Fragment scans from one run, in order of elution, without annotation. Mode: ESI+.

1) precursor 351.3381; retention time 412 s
big peaks: 308.0572, 309.2029, 309.3192, 326.1896, 349.1840, 349.2291
mid-size peaks: 142.8620, 159.1346, 310.1982, 331.2001

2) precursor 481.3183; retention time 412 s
big peaks: 177.1098, 275.1801, 288.0071, 399.1280, 399.2990, 422.1931, 441.1335, 461.2838, 479.2512, 479.2933

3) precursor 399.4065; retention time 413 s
big peaks: 155.0672, 165.0595, 238.8180, 270.0814, 281.2490, 311.2912, 312.2966, 323.9226, 331.8451, 397.3293

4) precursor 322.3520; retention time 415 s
big peaks: 157.8448, 158.8990, 218.9527, 221.0629, 227.0730, 250.9417, 262.2456, 268.8668, 283.1758, 320.2558

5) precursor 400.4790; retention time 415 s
big peaks: 311.2961, 312.3007
mid-size peaks: 97.0659, 167.1008, 243.1549, 270.7984, 311.3492, 313.3008, 382.1683, 382.8766

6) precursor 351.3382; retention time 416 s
big peaks: 74.9834, 128.9541, 160.1358, 169.0018, 171.0228, 201.0174, 223.1950, 313.1670, 322.6924, 349.2669

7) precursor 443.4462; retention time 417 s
big peaks: 254.3160, 279.6909, 287.2382, 287.6970, 289.7661, 343.1362, 385.1731, 401.2301, 406.3197, 440.7622

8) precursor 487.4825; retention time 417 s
big peaks: 93.0755, 182.0184, 203.9335, 248.8846, 266.2598, 331.1790, 386.2633, 441.9619, 467.2006, 474.3150

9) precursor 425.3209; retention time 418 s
big peaks: 167.0700, 226.0668, 241.1733, 253.0801, 283.2293, 383.2466, 385.1725, 389.3275, 405.7064, 423.2247

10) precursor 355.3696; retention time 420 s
big peaks: 131.0685, 237.9213, 251.1782, 275.9171, 281.2038, 290.7967, 332.2996, 333.3152, 339.6512, 353.2009

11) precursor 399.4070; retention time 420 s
big peaks: 135.0019, 158.9642, 191.1772, 229.2580, 265.9905, 296.3090, 309.0259, 311.3003, 312.2968, 397.2433

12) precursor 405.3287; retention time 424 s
big peaks: 325.2710, 326.2776
mid-size peaks: 125.0882, 297.1655, 313.2758, 321.2390, 327.2725, 333.2059, 378.3317, 403.2809

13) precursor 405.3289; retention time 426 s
big peaks: 270.9980, 313.2654, 325.2674, 326.2716, 362.2473
mid-size peaks: 278.0328, 326.3266, 347.1467, 378.3386, 403.2411

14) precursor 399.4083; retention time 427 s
big peaks: 171.0644, 201.1698, 286.9988, 311.2957, 312.3055, 339.9079, 354.9981, 384.2990, 397.2368, 397.8774

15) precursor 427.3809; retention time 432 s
big peaks: 151.0981, 347.3154, 348.3151
mid-size peaks: 129.9183, 133.0852, 193.0854, 322.3133, 347.3555, 349.3284, 355.1552

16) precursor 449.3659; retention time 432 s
big peaks: 369.2953, 370.3014, 447.2708
mid-size peaks: 168.1053, 190.8361, 268.0614, 330.6829, 364.0635, 371.2993, 385.2666

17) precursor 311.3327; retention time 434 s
big peaks: 106.0793, 125.0927, 177.0598, 185.1321, 211.0959, 250.7810, 281.0303, 290.1795, 308.1207, 309.1274

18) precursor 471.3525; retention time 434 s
big peaks: 102.0686, 185.8936, 195.1314, 250.7999, 336.9394, 379.1404, 409.3696, 433.8761, 440.7915, 469.3197

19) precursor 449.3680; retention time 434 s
big peaks: 210.0363, 236.9678, 300.8817, 311.2650, 315.1772, 336.6728, 369.2937, 370.3030, 410.2799, 446.2893

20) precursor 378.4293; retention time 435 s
big peaks: 84.9163, 134.9440, 175.0585, 239.9202, 271.9028, 293.1866, 308.8998, 346.8872, 350.0555, 373.6510

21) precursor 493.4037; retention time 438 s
big peaks: 413.3250, 414.3295, 460.3062
mid-size peaks: 103.0599, 135.0041, 208.9476, 349.2146, 439.3554, 491.2656, 491.3387

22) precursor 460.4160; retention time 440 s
big peaks: 177.1180, 233.9209, 264.9336, 297.1898, 333.2171, 365.1351, 377.1941, 419.9400, 449.8143, 458.3535

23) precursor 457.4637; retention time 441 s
big peaks: 177.1101, 258.0900, 349.2224, 373.2245, 414.2674, 415.2480, 418.7178, 439.0096, 439.4058, 455.3379

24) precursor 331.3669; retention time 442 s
big peaks: 239.2368, 240.2362, 257.2440, 313.2716, 314.2766
mid-size peaks: 97.0129, 109.1005, 221.2385, 241.2411, 263.1263

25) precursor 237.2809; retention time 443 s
big peaks: 111.9789, 153.1507, 156.0526, 162.9753, 183.8186, 194.1903, 195.0952, 195.9911, 219.2115, 220.2205

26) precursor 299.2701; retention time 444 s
big peaks: 125.1350, 135.1129, 171.0228, 207.2142, 226.2493, 237.2068, 239.2428, 247.0361, 275.2698, 297.1658

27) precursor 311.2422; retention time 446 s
big peaks: 129.0649, 135.0414, 146.0734, 157.1432, 161.0975, 162.1011, 255.0941, 266.8349, 273.2695, 309.1204

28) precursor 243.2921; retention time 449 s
big peaks: 103.0761, 149.1313, 157.1232, 159.1323, 173.1578, 187.1217, 200.9073, 223.2057, 228.1867, 240.9353

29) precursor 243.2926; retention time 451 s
big peaks: 125.0960, 132.1115, 158.1148, 166.1658, 173.1603, 184.0966, 184.8857, 199.1345, 225.2297, 241.1698

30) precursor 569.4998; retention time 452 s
big peaks: 174.9559, 527.1641, 534.7978, 548.7327, 554.0683, 555.5305, 555.9527, 558.5971, 564.4908, 567.3724

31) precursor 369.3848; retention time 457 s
big peaks: 102.1028, 192.9115, 209.1060, 257.1862, 297.2207, 325.7700, 337.2718, 342.7273, 359.2394, 367.2805

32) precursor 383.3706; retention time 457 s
big peaks: 134.9996, 381.2953
mid-size peaks: 103.0377, 225.2239, 253.2479, 317.2010, 343.2505, 349.3450, 356.2964, 377.0705

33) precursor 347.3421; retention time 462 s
big peaks: 120.0246, 135.0019, 150.8498, 208.9621, 208.9851, 213.8919, 218.8556, 282.2122, 325.2458, 345.2218

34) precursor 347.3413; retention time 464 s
big peaks: 108.0722, 158.9141, 162.1357, 247.1299, 254.2495, 262.1107, 277.0320, 325.1884, 345.0888, 345.1149

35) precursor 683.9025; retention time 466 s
big peaks: 531.6962, 650.4213, 650.9200, 651.4193, 660.7299, 661.0707, 661.4054, 662.0737, 680.4270, 681.4170

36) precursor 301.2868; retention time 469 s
big peaks: 213.1942, 257.2524, 258.2509, 259.2484
mid-size peaks: 93.0659, 220.2147, 225.0269, 276.2577, 281.0537, 299.1104

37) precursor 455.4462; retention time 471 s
big peaks: 184.9021, 185.1186, 212.7557, 252.8713, 313.2163, 371.2590, 409.7884, 412.1682, 436.4828, 453.7984

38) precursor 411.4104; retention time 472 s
big peaks: 159.8260, 181.0723, 211.8629, 273.1843, 312.0662, 353.2910, 408.4245, 409.3619

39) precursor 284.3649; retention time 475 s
big peaks: 109.0983, 121.0994, 139.1084, 142.8266, 145.9081, 149.1294, 209.1923, 247.2393, 247.8185, 266.2858

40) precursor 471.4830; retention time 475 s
big peaks: 165.0547, 235.0848, 257.1925, 261.1355, 324.1272, 362.2209, 415.2519, 439.7686, 468.7544, 469.2456

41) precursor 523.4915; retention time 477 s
big peaks: 141.8511, 153.0893, 197.0429, 211.1048, 319.0040, 441.7156, 499.3103, 521.2444, 521.3413, 521.4470

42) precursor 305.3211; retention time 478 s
big peaks: 84.0625, 163.0061, 185.9075, 217.1638, 231.1361, 285.2727, 303.0985

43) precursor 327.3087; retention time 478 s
big peaks: 132.9937, 164.1615, 210.1953, 252.7704, 263.2301, 267.0921, 267.2742, 285.2794, 309.2083, 325.2643

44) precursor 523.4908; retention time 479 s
big peaks: 100.9119, 233.1181, 268.1168, 271.2372, 379.3029, 400.0113, 442.1834, 488.8500, 504.3327, 521.3442

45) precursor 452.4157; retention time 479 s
big peaks: 155.9531, 173.0792, 269.2746, 302.8589, 317.8957, 340.8180, 371.1591, 391.7769, 413.2876, 440.3444

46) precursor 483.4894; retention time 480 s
big peaks: 171.1033, 244.3103, 258.7775, 294.1852, 316.1810, 340.2085, 481.2556, 481.2932, 481.3440, 481.7886

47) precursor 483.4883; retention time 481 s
big peaks: 122.0581, 257.0647, 283.0215, 384.7433, 407.1299, 440.1939, 443.2638, 475.2684, 481.2681, 481.3605

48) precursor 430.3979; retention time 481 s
big peaks: 213.1823, 226.9540, 255.1478, 353.2940, 387.2804, 388.2677, 410.2633, 427.3521, 428.3162, 430.3932

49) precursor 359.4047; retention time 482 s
big peaks: 95.0884, 155.1890, 249.2522, 267.2681, 341.3026, 342.3096
mid-size peaks: 97.0973, 109.1152, 250.2710, 285.2813

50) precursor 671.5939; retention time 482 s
big peaks: 311.2906, 315.2303, 320.8724, 489.0883, 622.4162, 635.3843, 667.8060, 669.4464, 669.9106, 670.0857

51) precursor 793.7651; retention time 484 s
big peaks: 207.0370, 219.2211, 237.0723, 252.8705, 293.1770, 378.3510, 432.0634, 791.2859, 791.4985, 791.5732

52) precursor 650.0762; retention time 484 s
big peaks: 158.9595, 211.0905, 226.9535, 431.8070, 563.4098, 630.1395, 647.4330, 647.6407, 647.9344, 648.0610

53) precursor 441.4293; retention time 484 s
big peaks: 123.1180, 226.9535, 241.2076, 250.1894, 270.2327, 344.3025, 395.0177, 425.3401, 439.3383, 439.3619

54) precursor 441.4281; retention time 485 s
big peaks: 175.1325, 213.1594, 255.3136, 270.9853, 296.2030, 303.8920, 348.9025, 352.2782, 366.0979, 381.2978

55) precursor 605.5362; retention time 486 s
big peaks: 124.8748, 469.2501, 572.3847, 573.8470, 589.3600, 598.5588, 602.3959, 603.3571, 603.4159, 603.4644

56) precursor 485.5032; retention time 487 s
big peaks: 133.0853, 162.0471, 204.0899, 233.8905, 245.0699, 287.9603, 451.3222, 465.7611, 483.2352, 483.3712

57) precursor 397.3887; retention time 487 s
big peaks: 95.0845, 127.1485, 189.1605, 227.1796, 264.0632, 283.2562, 322.6853, 325.0844, 331.7659, 337.3778

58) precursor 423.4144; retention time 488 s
big peaks: 296.1960, 331.3167, 334.8245, 340.9028, 353.2347, 357.0296, 381.0840, 389.3472, 391.7458, 404.8608

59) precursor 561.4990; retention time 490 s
big peaks: 107.0836, 270.9848, 324.3382, 394.9613, 423.9408, 467.2216, 506.8602, 559.3703, 559.4254, 559.7023

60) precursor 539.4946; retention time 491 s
big peaks: 158.9690, 181.0076, 270.9735, 325.7264, 352.3521, 458.9365, 498.9757, 499.2557, 537.3784, 537.4146

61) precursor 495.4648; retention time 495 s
big peaks: 173.9154, 227.2021, 271.9851, 397.3301, 431.8561, 460.7892, 477.2143, 492.3091, 493.3466, 493.8475

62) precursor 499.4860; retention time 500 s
big peaks: 133.0852, 226.9514, 247.1860, 362.9241, 419.3673, 479.9763, 480.9701, 496.3439, 496.8183, 497.3906

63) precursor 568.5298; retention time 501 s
big peaks: 184.8884, 353.3011, 354.3058, 362.9243, 479.9604, 487.3926, 524.0028, 566.0375, 566.3491, 566.3987

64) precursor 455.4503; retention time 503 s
big peaks: 187.0982, 226.9500, 255.2764, 313.3133, 320.8494, 331.3128, 356.7094, 452.3090, 452.8195, 453.2938

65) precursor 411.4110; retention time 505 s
big peaks: 218.0351, 240.1670, 317.2257, 342.2744, 348.8171, 353.2757, 371.1976, 394.3530, 409.2850, 409.3132

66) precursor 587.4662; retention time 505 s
big peaks: 142.9374, 144.9316, 203.1302, 277.1015, 298.3022, 349.2818, 403.1934, 411.3607, 487.3689, 513.2281

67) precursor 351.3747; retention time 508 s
big peaks: 129.9888, 148.9352, 175.1429, 189.1058, 218.1717, 240.0314, 244.7679, 326.7440, 349.1862, 349.2906

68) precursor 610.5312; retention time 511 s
big peaks: 554.3602, 576.3833, 576.8852
mid-size peaks: 135.0110, 429.0403, 474.9341, 554.3929, 554.8699, 570.3676, 576.7529

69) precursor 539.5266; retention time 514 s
big peaks: 158.9665, 255.2240, 270.9760, 271.9715, 303.2639, 363.1489, 393.3416, 488.3351, 509.6502, 510.3372

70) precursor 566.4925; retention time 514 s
big peaks: 226.9524, 323.2290, 352.2483, 362.9256, 430.9143, 499.9050, 532.3552, 532.8585, 533.3593, 563.3184

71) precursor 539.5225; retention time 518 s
big peaks: 216.9234, 250.2051, 261.2066, 266.2506, 272.1924, 313.1955, 314.2812, 333.1876, 466.8058, 502.8559

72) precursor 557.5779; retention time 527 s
big peaks: 125.0994, 265.9709, 354.3872, 402.8698, 416.2296, 420.8864, 422.9012, 553.8865, 554.3737, 554.8822

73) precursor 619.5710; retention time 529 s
big peaks: 157.1158, 246.1518, 333.9475, 391.7653, 453.3660, 467.3656, 582.3983, 615.5940, 616.3792, 617.4333

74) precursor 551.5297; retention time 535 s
big peaks: 135.0042, 250.1793, 279.2050, 298.3469, 315.2821, 414.6683, 447.2523, 516.4817, 548.8680, 549.4045

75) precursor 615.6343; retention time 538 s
big peaks: 242.9301, 249.2145, 303.1086, 441.4562, 581.8251, 582.4019, 582.9001, 583.4085, 584.4149, 613.3374

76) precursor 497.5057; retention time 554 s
big peaks: 227.0313, 363.0557, 468.8163, 495.4582
mid-size peaks: 228.0417, 293.0721, 398.1924, 463.9342, 470.6753, 494.5119

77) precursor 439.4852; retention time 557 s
big peaks: 127.8360, 273.1041, 300.1105, 366.2310, 375.0959, 396.0211, 406.2834, 408.2431, 437.3100, 437.8665

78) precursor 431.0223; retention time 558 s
big peaks: 226.9897
mid-size peaks: 158.9964, 196.9212, 202.9280, 228.0003, 294.9867, 365.1123, 429.2691, 429.3062, 429.3945

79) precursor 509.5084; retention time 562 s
big peaks: 214.2210, 218.9147, 226.9580, 294.9476, 304.9717, 373.8708, 437.6519, 487.9229, 507.2125, 507.3295

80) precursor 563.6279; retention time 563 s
big peaks: 117.0893, 226.9531, 255.2700, 294.9319, 313.3107, 362.9264, 430.9138, 531.3533, 561.4033, 561.4798

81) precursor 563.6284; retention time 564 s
big peaks: 197.2208, 213.2174, 226.9511, 255.2646, 294.9357, 313.3060, 314.3113, 362.9259, 430.9157, 561.4236

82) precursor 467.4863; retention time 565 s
big peaks: 129.9911, 225.0777, 226.9532, 265.9681, 328.9777, 449.4180, 464.2923, 465.1946, 465.2375, 465.3810

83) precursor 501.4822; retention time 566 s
big peaks: 226.9509, 227.9604, 362.9242, 430.9134, 498.9407, 499.3606, 499.4386
mid-size peaks: 200.9468, 283.2627, 471.9778

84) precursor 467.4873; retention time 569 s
big peaks: 207.0428, 226.9467, 265.9601, 310.0908, 329.2453, 351.2001, 358.4071, 398.0449, 414.8880, 465.5129

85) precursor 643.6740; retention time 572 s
big peaks: 221.9841, 273.1712, 406.9502, 427.9496, 561.9323, 624.7566, 640.4363, 640.9478, 641.3467, 641.4611

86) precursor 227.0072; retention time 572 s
big peaks: 90.9799, 119.9659, 143.9729, 158.9653, 170.0811, 178.9208, 184.0888, 197.1100, 212.1208, 219.9316

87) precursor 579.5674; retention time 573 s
big peaks: 106.9604, 158.9678, 250.8695, 270.9723, 280.2673, 309.9889, 311.9221, 455.4364, 559.3788, 561.7908

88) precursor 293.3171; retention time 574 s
big peaks: 158.9631, 160.1325, 161.1353, 226.9518, 291.1404
mid-size peaks: 147.9753, 162.9324, 225.2272, 236.9038, 273.2094

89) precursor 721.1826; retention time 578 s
big peaks: 226.9491, 243.9446, 270.9919, 362.9240, 582.8865, 583.8717, 649.5740, 708.2545, 719.4782, 719.5196

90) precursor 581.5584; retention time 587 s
big peaks: 135.0042, 189.1084, 243.9311, 264.2184, 265.9677, 314.0126, 447.9061, 514.0262, 516.8819, 579.3445

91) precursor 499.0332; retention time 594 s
big peaks: 226.9509
mid-size peaks: 227.9521, 294.9388, 294.9794, 331.0711, 430.9118, 464.2603, 495.2775, 496.3115, 496.8108

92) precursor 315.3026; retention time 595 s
big peaks: 151.1949, 165.0831, 176.9384, 245.1544, 255.1486, 268.2739, 301.1550, 313.2050, 313.3648
mid-size peaks: 269.2819

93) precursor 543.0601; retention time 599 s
big peaks: 135.0016, 170.0538, 211.0875, 226.8065, 270.9774, 406.9542, 458.9446, 508.3048, 540.8572, 541.3755

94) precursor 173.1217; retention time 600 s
big peaks: 161.1243

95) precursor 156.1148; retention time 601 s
big peaks: 110.0693

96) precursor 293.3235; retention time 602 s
big peaks: 142.1191, 158.9645, 160.1340, 161.1267, 273.2173
mid-size peaks: 191.8135, 242.0675, 275.1579

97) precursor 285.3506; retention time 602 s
big peaks: 123.1246, 127.1239, 177.1685, 179.9682, 181.1607, 213.0956, 215.0548, 233.8999, 243.2285, 245.9524

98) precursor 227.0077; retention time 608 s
big peaks: 90.9789, 128.9679, 129.0673, 143.9585, 155.0553, 158.9627, 183.0913, 185.1026, 197.1100, 208.1177

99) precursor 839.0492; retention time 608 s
big peaks: 158.9672, 226.2017, 226.9514, 362.9276, 430.9144, 498.8987, 566.8851, 567.9116, 568.8992, 702.8741

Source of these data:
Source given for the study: Homo sapiens
Mass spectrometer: maXis
Preparation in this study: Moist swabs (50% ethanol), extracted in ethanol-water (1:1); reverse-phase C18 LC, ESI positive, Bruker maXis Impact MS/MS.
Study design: Skin swabs from many body sites of two healthy volunteers were analysed by LC-MS/MS to map the molecular composition of the skin surface in 3D. Beauty products used by the subjects and blanks are also included.
Dataset: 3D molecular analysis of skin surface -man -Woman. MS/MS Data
